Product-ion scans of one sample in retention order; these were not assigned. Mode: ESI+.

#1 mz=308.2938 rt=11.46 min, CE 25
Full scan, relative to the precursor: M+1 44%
308.2939:100

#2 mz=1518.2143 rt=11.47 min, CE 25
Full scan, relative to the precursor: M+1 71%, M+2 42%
86.0968:3 184.0728:100 185.0764:3 198.0886:2 746.6040:9 772.6194:9 1518.2125:4

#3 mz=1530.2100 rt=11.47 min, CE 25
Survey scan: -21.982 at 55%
86.0968:3 184.0728:100 185.0765:2 361.2730:3 387.2888:4 392.2916:3 758.6036:4 760.5918:2 772.6192:9 1530.2062:4

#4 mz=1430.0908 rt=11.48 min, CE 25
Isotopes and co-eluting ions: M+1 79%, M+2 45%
81.0702:3 95.0858:4 279.2679:3 313.2728:7 339.2885:100 364.2601:15 390.2758:24 561.5232:6 587.5385:8 728.5573:3

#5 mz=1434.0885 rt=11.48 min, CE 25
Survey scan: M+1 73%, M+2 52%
95.0858:3 184.0729:6 313.2728:5 339.2886:31 340.2921:2 364.2601:11 390.2747:2 561.5230:4 591.5328:100 732.5632:2

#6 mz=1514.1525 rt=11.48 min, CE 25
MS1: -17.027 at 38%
86.0967:3 184.0728:100 812.6143:20

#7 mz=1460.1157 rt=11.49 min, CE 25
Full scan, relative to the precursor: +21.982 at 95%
95.0858:4 184.0729:57 313.2729:4 339.2887:45 364.2603:10 390.2760:8 561.5231:4 591.5334:42 617.5488:100 758.6019:16

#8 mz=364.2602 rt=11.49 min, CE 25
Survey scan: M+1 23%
266.2836:79 364.2601:100

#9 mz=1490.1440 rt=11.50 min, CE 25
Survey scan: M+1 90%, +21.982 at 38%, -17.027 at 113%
86.0968:3 184.0728:100 591.5333:4 617.5485:5 746.6041:3 788.6143:14

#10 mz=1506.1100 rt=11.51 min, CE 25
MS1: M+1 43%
184.0729:100 339.2888:11 361.2729:9 362.2763:6 387.2885:14 390.2758:4 392.2915:10 734.6044:5 746.6044:4 772.6196:5

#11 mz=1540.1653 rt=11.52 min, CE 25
86.0967:3 184.0728:100 629.5483:3 788.6140:12 812.6138:4 838.6318:2

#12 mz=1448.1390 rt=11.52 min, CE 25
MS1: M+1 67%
86.0969:2 184.0728:100 339.2881:3 603.5339:3 604.5370:5 605.5401:3 746.6155:21

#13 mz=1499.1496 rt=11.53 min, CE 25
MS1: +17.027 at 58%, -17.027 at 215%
184.0728:100 185.0764:8 339.2887:13 340.2920:4 629.5487:21 630.5520:20 655.5633:7 656.5677:6 746.6104:6 747.6122:6

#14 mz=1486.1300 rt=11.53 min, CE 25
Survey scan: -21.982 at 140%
184.0728:100 339.2887:25 361.2726:7 390.2758:8 591.5331:11 592.5367:16 593.5402:7 617.5486:59 734.6041:15 784.5825:8

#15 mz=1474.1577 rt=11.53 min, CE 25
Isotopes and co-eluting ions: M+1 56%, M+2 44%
86.0968:2 184.0728:100 339.2888:5 340.2918:3 341.3029:2 629.5491:10 630.5522:14 631.5550:7 746.6137:7 772.6252:16

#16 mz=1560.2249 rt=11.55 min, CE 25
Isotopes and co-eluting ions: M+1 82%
86.0968:4 184.0728:100 185.0765:3 198.0885:2 772.6195:10 788.6143:6 1560.2257:3

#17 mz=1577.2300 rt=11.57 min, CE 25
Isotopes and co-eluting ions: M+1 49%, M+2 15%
86.0967:4 184.0728:100 185.0764:6 788.6142:12 789.6176:12 1577.2250:5

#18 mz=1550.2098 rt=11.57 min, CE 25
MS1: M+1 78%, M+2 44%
86.0968:3 184.0728:100 198.0885:2 762.5990:12 788.6142:12 1550.2078:5

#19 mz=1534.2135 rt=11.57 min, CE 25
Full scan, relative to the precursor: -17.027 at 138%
86.0967:4 184.0727:100 198.0885:2 746.6039:9 772.6196:3 788.6143:6 1534.2103:4

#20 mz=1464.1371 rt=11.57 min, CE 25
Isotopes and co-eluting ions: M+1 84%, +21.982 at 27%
86.0967:2 184.0728:100 762.5988:21

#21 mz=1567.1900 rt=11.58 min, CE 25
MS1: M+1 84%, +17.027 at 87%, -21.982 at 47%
86.0967:4 184.0728:100 185.0764:6 788.6140:9 789.6177:9

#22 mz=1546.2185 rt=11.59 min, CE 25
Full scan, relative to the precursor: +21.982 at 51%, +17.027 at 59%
86.0968:4 184.0728:100 185.0763:2 198.0885:2 758.6035:7 788.6144:9 1546.2128:4

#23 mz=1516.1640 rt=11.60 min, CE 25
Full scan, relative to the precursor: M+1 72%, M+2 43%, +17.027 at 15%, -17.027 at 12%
86.0968:2 184.0728:100 788.6143:21 814.6304:2

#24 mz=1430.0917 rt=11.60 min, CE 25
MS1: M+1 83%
95.0858:3 121.1011:3 311.2573:6 313.2727:5 339.2885:100 364.2603:15 390.2758:24 561.5228:5 587.5381:8 728.5568:3

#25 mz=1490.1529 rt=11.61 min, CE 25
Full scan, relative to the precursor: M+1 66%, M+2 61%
86.0968:2 184.0728:100 762.5992:6 788.6143:20

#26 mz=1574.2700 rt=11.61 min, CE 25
86.0968:4 184.0728:100 185.0764:6 788.6144:4 789.6177:3 1574.2479:2

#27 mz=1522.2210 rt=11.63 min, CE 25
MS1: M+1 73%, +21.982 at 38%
86.0968:3 184.0728:100 185.0765:4 734.6036:8 762.5992:2 788.6139:5 1522.2079:4

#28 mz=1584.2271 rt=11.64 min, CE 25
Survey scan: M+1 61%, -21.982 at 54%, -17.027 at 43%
86.0967:4 184.0728:100 198.0885:2 788.6141:10 796.6191:10 1584.2256:3

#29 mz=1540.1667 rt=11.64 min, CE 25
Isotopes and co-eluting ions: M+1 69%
86.0968:4 146.9814:5 184.0728:100 627.5306:2 752.5271:2 788.6141:21 810.5966:5 811.6002:5 812.6013:3 836.6140:3

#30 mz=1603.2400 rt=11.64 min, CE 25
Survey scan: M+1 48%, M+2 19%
86.0967:4 184.0727:100 185.0764:6 198.0885:2 788.6141:6 789.6176:6 814.6298:6 815.6331:6 1603.2405:4

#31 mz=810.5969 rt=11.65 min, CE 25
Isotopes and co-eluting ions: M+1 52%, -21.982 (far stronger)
86.0968:28 146.9814:100 184.0730:49 467.2545:4 605.5493:35 627.5307:85 751.5227:60 810.5967:68

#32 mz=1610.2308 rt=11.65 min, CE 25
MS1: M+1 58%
86.0967:5 184.0728:100 198.0885:3 788.6147:4 796.6194:6 814.6299:6 822.6345:5 1610.2389:4

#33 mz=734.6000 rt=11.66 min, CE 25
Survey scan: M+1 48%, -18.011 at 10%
86.0968:3 184.0728:100 734.6039:5

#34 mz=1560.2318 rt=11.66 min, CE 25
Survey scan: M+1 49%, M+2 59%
86.0968:4 184.0728:100 198.0886:2 746.6035:3 772.6195:11 788.6144:6 1560.2261:4

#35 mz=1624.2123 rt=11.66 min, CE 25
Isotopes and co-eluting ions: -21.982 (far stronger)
86.0968:36 146.9814:71 184.0729:71 605.5494:15 627.5310:49 653.5467:54 751.5232:41 777.5385:41 810.5964:98 836.6124:100

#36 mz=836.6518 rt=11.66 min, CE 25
86.0967:21 146.9814:63 184.0728:100 185.0764:2 467.2534:3 631.5641:21 653.5462:65 777.5382:40

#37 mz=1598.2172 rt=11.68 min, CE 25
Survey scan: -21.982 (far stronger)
86.0967:19 146.9814:38 184.0728:49 198.0886:7 605.5491:16 627.5307:52 751.5228:44 802.6298:3 810.5960:100 1598.2087:7

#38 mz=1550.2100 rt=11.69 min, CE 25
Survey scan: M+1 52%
86.0968:4 184.0728:100 185.0764:6 762.5999:8 788.6143:8 789.6175:2 1550.2148:4

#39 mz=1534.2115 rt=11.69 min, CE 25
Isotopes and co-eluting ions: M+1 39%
86.0968:3 184.0728:100 746.6038:13 788.6144:8 1534.2096:4

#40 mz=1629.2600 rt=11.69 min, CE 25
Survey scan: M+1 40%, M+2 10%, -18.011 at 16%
86.0968:4 184.0728:100 185.0764:6 198.0885:2 814.6298:11 815.6331:11 1629.2578:3

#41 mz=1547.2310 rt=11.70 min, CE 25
86.0968:4 184.0727:100 185.0764:3 758.6044:3 759.6201:5 788.6146:8 789.6178:3 1547.2251:3

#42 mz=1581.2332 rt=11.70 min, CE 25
86.0968:4 184.0729:100 185.0764:24 186.0775:14 198.0885:2 789.6177:6 790.6211:9 791.6239:9 792.6271:5 1581.2379:6

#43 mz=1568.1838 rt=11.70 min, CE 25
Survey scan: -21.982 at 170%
86.0968:5 146.9814:4 184.0728:100 185.0766:3 627.5329:3 751.5223:3 780.5885:3 788.6145:9 810.5969:6 814.6304:8

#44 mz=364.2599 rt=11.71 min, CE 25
266.2835:79 364.2600:100

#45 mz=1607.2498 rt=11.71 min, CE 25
86.0968:6 184.0728:100 185.0764:21 186.0774:13 198.0885:4 790.6229:4 791.6237:4 816.6367:4 817.6397:4 1607.2493:5

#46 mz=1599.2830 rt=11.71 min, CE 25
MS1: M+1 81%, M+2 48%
86.0968:5 146.9815:5 184.0728:100 627.5312:4 628.5343:3 751.5235:3 752.5269:2 788.6146:8 810.5968:6 811.6002:5

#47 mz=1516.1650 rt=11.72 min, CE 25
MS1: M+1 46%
86.0968:2 184.0729:100 788.6144:22 814.6308:3

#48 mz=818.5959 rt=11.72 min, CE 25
86.0968:5 124.9997:2 184.0729:100 185.0765:36 186.0774:34 187.0808:7 633.5801:17

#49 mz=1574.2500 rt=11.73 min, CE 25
86.0968:4 184.0728:100 185.0764:5 198.0885:2 760.6152:4 788.6145:3 814.6301:3 1574.2383:3

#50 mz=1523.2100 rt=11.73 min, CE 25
86.0967:3 184.0728:100 185.0764:7 198.0884:2 734.6039:8 735.6074:8 788.6141:4 789.6171:5 1523.2130:5

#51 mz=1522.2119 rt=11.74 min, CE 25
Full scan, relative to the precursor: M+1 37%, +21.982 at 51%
86.0968:3 184.0728:100 198.0886:2 734.6039:14 788.6143:8 1522.2098:4

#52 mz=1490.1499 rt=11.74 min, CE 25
86.0968:2 184.0728:100 788.6140:23

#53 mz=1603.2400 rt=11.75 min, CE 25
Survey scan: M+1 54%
86.0968:4 184.0727:100 185.0764:6 198.0885:2 788.6143:6 789.6178:6 814.6300:6 815.6333:7 1603.2427:4

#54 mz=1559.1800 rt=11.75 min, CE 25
86.0968:3 184.0728:100 185.0764:6 788.6142:11 789.6176:11

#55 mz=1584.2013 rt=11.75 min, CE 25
86.0967:4 184.0728:100 788.6140:8 796.6188:5 814.6304:9

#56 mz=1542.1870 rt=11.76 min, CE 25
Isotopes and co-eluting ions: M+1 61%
86.0967:3 184.0728:100 341.3037:3 629.5480:6 630.5518:9 631.5554:5 788.6142:11 814.6302:12

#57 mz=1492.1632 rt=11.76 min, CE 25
86.0968:2 184.0728:100 185.0763:5 788.6139:12 789.6169:5 790.6219:3

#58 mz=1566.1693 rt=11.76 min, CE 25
86.0967:7 146.9814:5 184.0729:100 185.0764:5 341.3044:5 504.3449:4 629.5483:16 655.5640:24 788.6142:8 814.6356:3

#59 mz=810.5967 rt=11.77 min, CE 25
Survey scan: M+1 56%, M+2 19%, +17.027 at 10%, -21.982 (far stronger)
86.0967:29 95.0857:3 146.9814:100 184.0729:33 265.2522:2 467.2520:4 605.5488:35 627.5307:89 751.5228:67 810.5963:77

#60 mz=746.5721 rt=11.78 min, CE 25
86.0967:3 184.0727:100

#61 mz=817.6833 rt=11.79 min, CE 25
86.0968:4 184.0728:100 185.0763:32 186.0773:22 187.0806:3

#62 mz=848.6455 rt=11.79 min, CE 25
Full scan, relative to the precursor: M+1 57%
86.0968:4 184.0728:100 848.6545:6

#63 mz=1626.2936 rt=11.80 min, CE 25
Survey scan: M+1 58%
86.0967:6 146.9814:4 184.0728:100 185.0764:6 198.0884:3 811.6099:3 814.6305:4 815.6337:4 837.6155:3 1626.2705:3

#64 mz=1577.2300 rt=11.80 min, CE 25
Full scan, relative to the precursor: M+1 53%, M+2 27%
86.0968:4 184.0728:100 185.0764:7 788.6145:12 789.6177:11 1577.2249:4

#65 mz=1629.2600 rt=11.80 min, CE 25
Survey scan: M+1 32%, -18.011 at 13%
86.0968:4 184.0728:100 185.0764:6 198.0886:2 814.6306:11 815.6337:11 1629.2557:4

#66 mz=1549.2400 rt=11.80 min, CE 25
86.0968:3 184.0728:100 185.0764:7 760.6159:6 761.6201:6 788.6145:4 789.6178:4 1549.2213:4

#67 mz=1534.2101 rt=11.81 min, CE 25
86.0967:3 184.0728:100 185.0764:2 746.6036:10 788.6145:7 1534.2114:4

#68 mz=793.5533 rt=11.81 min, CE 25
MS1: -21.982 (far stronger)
86.0968:5 120.9660:9 164.0079:18 184.0729:100 185.0765:11 186.0775:9 416.3228:5 630.5528:5 652.5342:33 750.5115:11

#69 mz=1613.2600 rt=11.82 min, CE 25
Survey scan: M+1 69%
86.0967:7 184.0728:100 185.0764:7 198.0885:4 504.3438:3 798.6351:6 799.6386:6 814.6319:3 815.6346:3 1613.2589:4

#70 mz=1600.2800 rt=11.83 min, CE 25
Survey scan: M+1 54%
86.0967:5 184.0728:100 185.0764:5 198.0885:2 788.6146:2 789.6173:2 814.6307:3 1600.2596:2

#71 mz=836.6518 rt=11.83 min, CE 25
86.0967:27 95.0858:3 146.9814:88 184.0729:32 467.2516:2 631.5642:30 653.5461:100 777.5378:64

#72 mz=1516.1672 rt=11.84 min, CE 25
86.0967:3 184.0729:100 605.5486:6 629.5485:5 788.6143:12 814.6432:4

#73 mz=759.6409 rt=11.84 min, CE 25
86.0967:3 184.0728:100 185.0765:5 618.5524:5

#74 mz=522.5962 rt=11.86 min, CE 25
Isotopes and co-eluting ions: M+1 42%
184.0727:2 522.5960:100

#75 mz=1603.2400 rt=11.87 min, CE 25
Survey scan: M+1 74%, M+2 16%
86.0968:4 184.0728:100 185.0764:7 198.0885:2 788.6145:6 789.6179:6 814.6304:6 815.6339:6 1603.2419:4

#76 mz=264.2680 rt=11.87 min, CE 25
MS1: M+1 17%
82.0655:1 264.2679:100

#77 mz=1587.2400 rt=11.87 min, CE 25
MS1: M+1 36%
86.0968:5 146.9813:3 184.0728:100 185.0764:6 198.0885:3 788.6144:2 798.6342:4 799.6376:4 1587.2448:4

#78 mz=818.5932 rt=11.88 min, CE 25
86.0968:6 95.0857:2 146.9814:3 184.0728:100 185.0764:29 186.0774:26 187.0807:5 633.5801:25 759.5278:5

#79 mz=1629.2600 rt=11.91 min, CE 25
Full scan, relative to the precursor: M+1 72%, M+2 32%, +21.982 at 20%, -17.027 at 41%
86.0967:4 184.0728:100 185.0764:6 198.0885:2 814.6301:8 815.6332:9 1629.2561:3

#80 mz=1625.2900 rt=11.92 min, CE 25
86.0967:8 146.9814:8 184.0728:100 198.0885:3 653.5466:3 810.5986:5 811.6024:5 814.6301:6 836.6120:5 837.6161:5

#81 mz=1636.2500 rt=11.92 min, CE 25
86.0968:7 146.9814:5 184.0728:100 185.0764:4 653.5460:3 796.6187:3 814.6308:4 822.6442:4 836.6120:4 1636.2474:3

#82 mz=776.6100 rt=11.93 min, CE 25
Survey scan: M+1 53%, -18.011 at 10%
86.0968:3 184.0728:100 776.6149:6

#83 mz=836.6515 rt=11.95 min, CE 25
86.0967:28 95.0856:2 146.9814:85 184.0728:96 631.5645:28 653.5462:100 777.5380:59

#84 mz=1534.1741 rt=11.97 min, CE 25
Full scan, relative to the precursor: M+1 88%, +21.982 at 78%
86.0968:3 184.0728:100 185.0762:2 746.6040:2 788.6150:17

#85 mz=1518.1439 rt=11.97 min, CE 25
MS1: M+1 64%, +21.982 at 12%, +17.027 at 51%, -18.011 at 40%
95.0858:3 97.1014:2 109.1013:3 184.0729:20 265.2521:4 605.5488:88 631.5643:100 772.6037:3 1225.8250:6 1226.8285:33

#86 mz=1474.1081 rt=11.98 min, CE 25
138.0546:4 184.0730:5 337.2732:10 339.2884:12 364.2594:8 365.3045:16 392.2900:5 587.5371:4 605.5487:100 631.5649:6

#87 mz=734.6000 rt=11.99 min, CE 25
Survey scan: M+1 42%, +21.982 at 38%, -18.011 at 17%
86.0967:2 184.0728:100 185.0767:2 734.5953:5

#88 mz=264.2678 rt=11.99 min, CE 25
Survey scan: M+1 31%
82.0656:1 264.2678:100

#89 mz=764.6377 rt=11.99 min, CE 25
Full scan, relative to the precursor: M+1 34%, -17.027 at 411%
184.0729:34 185.0764:10 236.2367:38 252.2681:8 264.2679:100 282.2785:8 584.5753:13 586.5904:7 602.5856:8 764.6402:25

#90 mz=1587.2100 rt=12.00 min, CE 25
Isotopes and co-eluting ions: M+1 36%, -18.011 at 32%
86.0967:3 184.0728:100 185.0764:6 840.6465:9 841.6495:10

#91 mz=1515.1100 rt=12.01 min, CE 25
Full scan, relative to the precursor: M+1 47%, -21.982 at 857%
120.9660:28 164.0079:100 605.5490:25 606.5526:21 627.5309:42 628.5330:37 725.5072:29 726.5103:26 768.5496:99 769.5529:99

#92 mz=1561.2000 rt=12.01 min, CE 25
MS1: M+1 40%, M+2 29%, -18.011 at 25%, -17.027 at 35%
86.0968:2 184.0728:100 185.0764:7 814.6305:11 815.6333:12

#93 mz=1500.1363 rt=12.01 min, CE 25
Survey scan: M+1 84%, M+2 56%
81.0703:3 95.0858:4 363.2886:23 364.2598:7 365.3043:3 391.3196:21 392.2911:9 605.5487:100 613.5540:5 754.5709:3

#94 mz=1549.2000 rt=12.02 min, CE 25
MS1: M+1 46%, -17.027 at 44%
86.0968:3 184.0729:100 185.0764:7 802.6305:10 803.6336:11

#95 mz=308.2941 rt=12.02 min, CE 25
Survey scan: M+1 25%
308.2938:100

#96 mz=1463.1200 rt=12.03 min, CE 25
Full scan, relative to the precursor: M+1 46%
95.0858:4 325.2727:5 339.2887:32 340.2920:11 353.3043:11 354.3075:4 378.2758:11 575.5386:4 605.5488:100 606.5522:90

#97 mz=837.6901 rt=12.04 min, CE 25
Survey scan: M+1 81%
86.0968:5 146.9815:5 184.0728:100 185.0765:4 654.5496:6 778.5414:4

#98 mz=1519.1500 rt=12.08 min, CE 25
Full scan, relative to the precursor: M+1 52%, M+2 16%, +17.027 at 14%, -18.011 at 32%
95.0858:5 109.1013:4 184.0729:78 265.2520:5 605.5489:95 606.5524:78 631.5645:100 632.5676:96 772.6149:7 773.6180:8

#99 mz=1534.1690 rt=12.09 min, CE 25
86.0968:2 184.0729:100 185.0766:4 788.6150:15

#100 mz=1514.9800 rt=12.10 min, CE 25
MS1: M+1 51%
164.0079:51 184.0730:38 186.0757:30 204.0862:100 264.2681:23 627.5311:22 628.5345:18 725.5071:17 768.5506:58 769.5538:58

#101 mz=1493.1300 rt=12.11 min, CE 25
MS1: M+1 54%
184.0729:21 605.5488:85 606.5522:76 746.5965:3 747.5988:3 998.7371:4 1199.8094:9 1200.8130:34 1201.8152:100 1202.8143:5

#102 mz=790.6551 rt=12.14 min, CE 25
86.0968:3 184.0728:100 185.0764:22 186.0774:9 262.2523:34 264.2681:6 280.2629:3 605.5494:3 610.5909:4 790.6597:11

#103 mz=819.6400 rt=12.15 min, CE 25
86.0968:5 126.0548:3 138.0547:2 184.0728:100 185.0764:12 186.0759:7 204.0862:10 274.0920:2 634.5831:4 819.6495:6

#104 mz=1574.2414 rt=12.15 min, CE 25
86.0967:4 184.0728:100 185.0764:5 772.6188:6 802.6301:6 1574.2469:3

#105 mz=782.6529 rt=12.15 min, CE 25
86.0967:13 146.9815:26 184.0728:100 185.0765:9 262.2524:16 390.3081:8 391.3127:7 577.5161:8 599.4977:20 723.4971:18

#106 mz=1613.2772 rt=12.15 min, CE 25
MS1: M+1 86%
86.0968:4 184.0728:100 185.0764:4 799.6580:4 814.6307:5 1613.2733:3

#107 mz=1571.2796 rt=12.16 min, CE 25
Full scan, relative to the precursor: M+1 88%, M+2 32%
86.0968:4 184.0728:100 185.0763:2 772.6196:7 798.6354:2 799.6575:5 1571.2640:2

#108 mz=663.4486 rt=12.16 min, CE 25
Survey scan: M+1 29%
383.1409:2 439.2021:18 495.2647:100 551.3272:78 607.3895:46 663.4512:12

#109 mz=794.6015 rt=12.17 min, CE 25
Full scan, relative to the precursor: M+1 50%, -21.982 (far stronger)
86.0967:22 146.9814:64 184.0728:15 264.2680:22 279.2675:8 307.2986:10 589.5541:12 611.5357:15 735.5278:100 794.5972:69

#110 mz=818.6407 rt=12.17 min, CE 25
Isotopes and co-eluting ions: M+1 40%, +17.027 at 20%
86.0968:4 184.0728:100 185.0766:2 186.0770:2 633.5803:4 818.6482:6

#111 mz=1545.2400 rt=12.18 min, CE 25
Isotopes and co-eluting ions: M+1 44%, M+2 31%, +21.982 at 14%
86.0968:3 184.0728:100 185.0765:5 772.6196:9 773.6238:9 1545.2388:3

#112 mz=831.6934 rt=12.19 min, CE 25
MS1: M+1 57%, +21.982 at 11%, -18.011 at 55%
86.0968:4 184.0729:100 185.0764:3 186.0775:2

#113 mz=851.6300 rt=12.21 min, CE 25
86.0968:5 146.9815:5 184.0728:100 185.0764:13 668.5661:5 792.5590:4

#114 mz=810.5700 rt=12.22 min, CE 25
86.0968:13 146.9815:15 162.9553:13 184.0729:100 605.5481:4 627.5270:13 751.5063:27

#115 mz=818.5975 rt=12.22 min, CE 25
86.0968:4 184.0729:100 633.5799:6 759.5269:2

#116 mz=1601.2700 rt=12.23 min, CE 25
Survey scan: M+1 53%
86.0967:5 184.0728:100 185.0764:5 772.6195:4 773.6242:4 802.6307:2 828.6459:4 829.6494:4 1601.2648:4

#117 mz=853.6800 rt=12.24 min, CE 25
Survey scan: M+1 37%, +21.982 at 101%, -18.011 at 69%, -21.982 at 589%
86.0968:17 146.9815:12 162.9553:2 184.0729:88 185.0764:24 186.0774:15 670.6093:100 794.6035:39 853.6746:49

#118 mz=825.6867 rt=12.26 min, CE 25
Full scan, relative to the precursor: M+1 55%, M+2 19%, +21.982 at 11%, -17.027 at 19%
86.0967:7 124.9998:2 146.9814:12 184.0728:100 185.0764:5 620.5682:4 642.5499:10 766.5422:7

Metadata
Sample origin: Homo sapiens
MS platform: ABI Sciex 6600 TripleTOF
Study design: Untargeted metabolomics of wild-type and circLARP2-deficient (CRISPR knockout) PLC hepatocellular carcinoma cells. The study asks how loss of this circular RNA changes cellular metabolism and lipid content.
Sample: genotype: circLARP2 knockout; material: Cultured cells; strain: PLC/PRF/5 (PLC) hepatocellular carcinoma cell line; chromatography: HILIC; ACQUITY UPLC BEH Amide (100 x 2.1mm,1.7um)
Title: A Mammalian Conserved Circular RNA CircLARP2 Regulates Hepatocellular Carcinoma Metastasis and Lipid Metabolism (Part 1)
